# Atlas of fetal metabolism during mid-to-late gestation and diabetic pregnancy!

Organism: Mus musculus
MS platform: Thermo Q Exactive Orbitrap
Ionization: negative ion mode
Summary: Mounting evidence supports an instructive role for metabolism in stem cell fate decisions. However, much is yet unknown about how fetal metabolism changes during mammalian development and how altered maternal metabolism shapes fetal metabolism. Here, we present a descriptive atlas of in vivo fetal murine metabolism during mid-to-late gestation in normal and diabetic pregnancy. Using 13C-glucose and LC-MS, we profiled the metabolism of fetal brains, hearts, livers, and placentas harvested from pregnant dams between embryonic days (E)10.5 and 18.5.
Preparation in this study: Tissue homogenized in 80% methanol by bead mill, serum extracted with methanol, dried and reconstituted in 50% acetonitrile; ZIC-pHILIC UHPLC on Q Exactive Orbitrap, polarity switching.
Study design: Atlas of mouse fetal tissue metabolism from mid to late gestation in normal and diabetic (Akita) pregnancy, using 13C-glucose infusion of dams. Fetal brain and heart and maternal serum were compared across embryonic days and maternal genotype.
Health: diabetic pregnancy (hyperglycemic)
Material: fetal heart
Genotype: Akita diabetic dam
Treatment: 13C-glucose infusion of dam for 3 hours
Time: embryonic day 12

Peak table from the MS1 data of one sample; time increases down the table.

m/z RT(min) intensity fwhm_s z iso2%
216.915 22.57 1.3e4 149 - -
140.964 22.62 9.6e4 334 - -
180.957 22.62 7.6e4 334 - -
256.890 22.62 6.5e4 287 - -
268.071 22.62 3.3e4 169 - -
188.953 22.62 2.6e4 287 - -
266.038 22.62 2.2e4 239 - -
168.948 22.62 2.2e4 243 - -
142.962 22.62 1.7e4 322 - -
109.039 22.62 1.5e4 96 - -
346.876 22.62 1.4e4 31 - -
350.019 22.62 1.4e4 197 - -
174.940 22.62 1.2e4 251 - -
362.853 22.62 1.2e4 114 - -
154.943 22.62 1.2e4 208 - -
214.910 22.62 1.1e4 142 - -
222.914 22.69 2.3e5 337 - -
182.955 22.69 5.3e4 72 - -
305.994 22.69 4.2e4 300 - -
240.022 22.69 2.6e4 254 - -
371.965 22.69 2.4e4 100 - -
322.861 22.69 2.3e4 305 - -
415.991 22.69 1.8e4 24 - -
290.016 22.69 1.5e4 148 - -
169.086 22.69 1.1e4 35 - -
294.903 22.74 4.6e4 34 - -
411.957 22.74 1.7e4 37 - -
312.010 22.79 7.8e4 40 - -
377.982 22.79 4.0e4 34 - -
395.150 22.79 1.8e4 23 - -
116.927 22.85 2.3e5 37 - -
314.885 22.85 1.2e5 335 - -
264.160 22.85 3.2e4 40 - -
182.896 22.85 2.9e4 24 - -
305.215 22.85 2.7e4 26 - -
312.914 22.85 2.3e4 30 - -
436.826 22.85 2.0e4 34 - -
520.808 22.85 1.7e4 23 - -
409.165 22.85 1.6e4 23 - -
114.933 22.85 1.5e4 44 - -
498.827 22.85 1.4e4 37 - -
328.924 22.91 2.1e5 342 1 10
339.199 22.91 8.4e4 26 1 -
221.154 22.91 5.1e4 30 - -
332.896 22.91 4.2e4 335 - -
291.199 22.91 3.8e4 26 - -
235.133 22.91 3.0e4 26 - -
253.144 22.91 2.9e4 30 - -
182.944 22.91 2.8e4 20 - -
207.138 22.91 2.4e4 26 - -
316.044 22.91 2.2e4 54 - -
285.270 22.91 2.1e4 33 - -
525.972 22.91 1.5e4 41 - -
354.903 22.91 1.4e4 30 - -
393.956 22.91 1.2e4 47 - -
388.891 22.91 1.2e4 26 - -
182.983 22.91 1.2e4 20 - -
251.039 22.91 1.2e4 54 - -
234.149 22.91 1.1e4 23 - -
297.152 22.96 1.9e5 30 1 5
235.121 22.96 1.6e5 26 1 -
406.901 22.96 1.2e5 37 1 12
292.191 22.96 9.0e4 30 1 -
392.862 22.96 4.8e4 33 - -
277.184 22.96 4.6e4 26 - -
414.844 22.96 4.4e4 30 - -
336.867 22.96 4.4e4 40 - -
134.972 22.96 4.1e4 79 - -
276.196 22.96 3.6e4 30 - -
257.239 22.96 1.9e4 37 - -
299.259 22.96 1.8e4 30 - -
288.254 22.96 1.8e4 23 - -
420.853 22.96 1.4e4 80 - -
361.259 22.96 1.3e4 23 - -
133.990 22.96 1.3e4 62 - -
272.921 22.96 1.3e4 37 - -
194.905 23.02 1.7e5 34 - -
154.946 23.02 8.3e4 37 - -
207.011 23.02 6.2e4 30 - -
189.131 23.02 5.0e4 26 - -
272.018 23.02 4.0e4 55 - -
247.181 23.02 3.9e4 26 - -
148.951 23.02 3.3e4 26 - -
117.927 23.02 2.6e4 33 - -
195.905 23.02 2.6e4 30 - -
248.165 23.02 2.2e4 23 - -
272.883 23.02 2.0e4 34 - -
485.133 23.02 1.6e4 20 - -
547.954 23.02 1.6e4 44 - -
306.003 23.02 1.6e4 62 - -
156.954 23.02 1.4e4 44 - -
355.186 23.02 1.3e4 23 - -
356.000 23.02 1.3e4 41 - -
118.008 23.02 1.2e4 56 - -
499.148 23.02 1.1e4 31 - -
235.181 23.07 8.6e4 23 1 -
232.924 23.07 7.1e4 37 - -
173.956 23.07 6.5e4 37 - -
182.930 23.07 4.3e4 26 - -
174.953 23.07 4.0e4 48 - -
194.939 23.07 3.2e4 76 - -
278.187 23.07 3.0e4 23 - -
105.934 23.07 2.6e4 48 - -
133.064 23.07 1.9e4 27 - -
160.075 23.07 1.8e4 23 - -
327.984 23.07 1.7e4 51 - -
632.171 23.07 1.5e4 91 - -
236.165 23.07 1.4e4 23 - -
145.122 23.07 1.1e4 241 - -
248.973 23.13 2.9e4 17 - -
233.190 23.13 2.6e4 24 - -
167.118 23.13 1.7e4 37 - -
235.953 23.18 4.5e4 52 - -
182.974 23.18 3.0e4 292 - -
120.044 23.18 2.9e4 28 - -
208.934 23.18 2.3e4 56 - -
94.969 23.18 2.1e4 55 - -
123.901 23.18 1.8e4 73 - -
127.947 23.18 1.5e4 80 - -
224.930 23.18 1.4e4 129 - -
158.910 23.18 1.2e4 17 - -
160.910 23.18 1.2e4 21 - -
183.029 23.24 3.1e4 17 - -
166.078 23.24 1.9e4 34 - -
182.954 23.30 6.9e4 55 - -
184.951 23.30 2.2e4 100 - -
398.872 23.30 1.9e4 85 - -
186.932 23.36 1.6e4 139 - -
184.937 23.42 4.1e4 31 - -
79.956 23.42 2.9e4 83 - -
166.076 23.48 2.5e4 55 - -
94.982 23.48 1.3e4 183 - -
182.930 23.54 3.8e4 29 - -
116.933 23.54 2.3e4 171 - -
411.089 23.60 3.3e4 82 - -
182.998 23.60 2.7e4 21 - -
337.897 23.60 1.6e4 182 - -
166.059 23.60 1.3e4 104 - -
436.856 23.60 1.1e4 39 - -
184.937 23.66 4.3e4 14 - -
169.086 23.66 1.2e4 32 - -
358.880 23.71 3.0e4 168 - -
167.052 23.78 2.2e4 123 - -
114.935 23.84 4.9e4 178 - -
396.025 23.84 2.6e4 158 - -
439.875 23.84 1.3e4 94 - -
239.129 23.90 1.2e4 252 - -
184.937 23.96 3.9e4 33 - -
182.935 24.02 1.1e5 21 - -
182.987 24.02 9.6e4 14 - -
184.932 24.02 3.4e4 72 - -
335.901 24.02 2.0e4 158 - -
182.994 24.08 3.5e4 29 - -
94.969 24.08 2.4e4 87 - -
183.029 24.13 3.9e4 22 - -
277.931 24.13 2.3e4 210 - -
398.020 24.13 1.3e4 189 - -
182.955 24.20 8.4e4 153 - -
184.951 24.20 2.8e4 62 - -
94.976 24.20 1.4e4 40 - -
169.085 24.20 1.3e4 58 - -
336.898 24.26 6.7e4 179 - -
278.928 24.32 1.4e4 203 - -
182.927 24.32 1.1e4 25 - -
184.986 24.38 3.1e4 25 - -
182.947 24.38 2.9e4 33 - -
216.964 24.38 1.5e4 105 - -
139.937 24.44 2.3e4 133 - -
94.970 24.44 2.0e4 25 - -
402.886 24.44 1.7e4 175 - -
260.917 24.44 1.4e4 214 - -
144.110 24.44 1.2e4 175 - -
278.248 24.44 1.1e4 229 - -
182.938 24.50 9.4e4 18 - -
187.133 24.50 1.1e4 193 - -
241.964 24.56 1.7e4 140 - -
83.024 24.56 1.3e4 98 - -
242.960 24.62 3.7e4 164 - -
440.871 24.62 1.9e4 151 - -
379.908 24.62 1.6e4 158 - -
300.910 24.62 1.3e4 214 - -
324.909 24.62 1.2e4 227 - -
380.905 24.68 3.8e4 140 1 -
182.995 24.68 3.0e4 97 - -
259.920 24.68 2.6e4 189 - -
184.968 24.68 1.8e4 58 - -
301.931 24.68 1.6e4 143 - -
184.937 24.74 4.0e4 90 - -
184.987 24.74 3.5e4 216 - -
166.029 24.87 2.7e4 94 - -
169.085 24.87 1.3e4 82 - -
182.975 24.92 2.8e4 47 - -
302.927 24.92 2.7e4 154 - -
167.052 24.99 2.3e4 39 - -
182.930 25.10 3.5e4 18 - -
248.079 25.16 2.3e4 196 - -
167.052 25.28 2.2e4 21 - -
183.028 25.34 4.7e4 72 - -
182.934 25.40 9.2e4 21 - -
166.076 25.40 3.2e4 87 - -
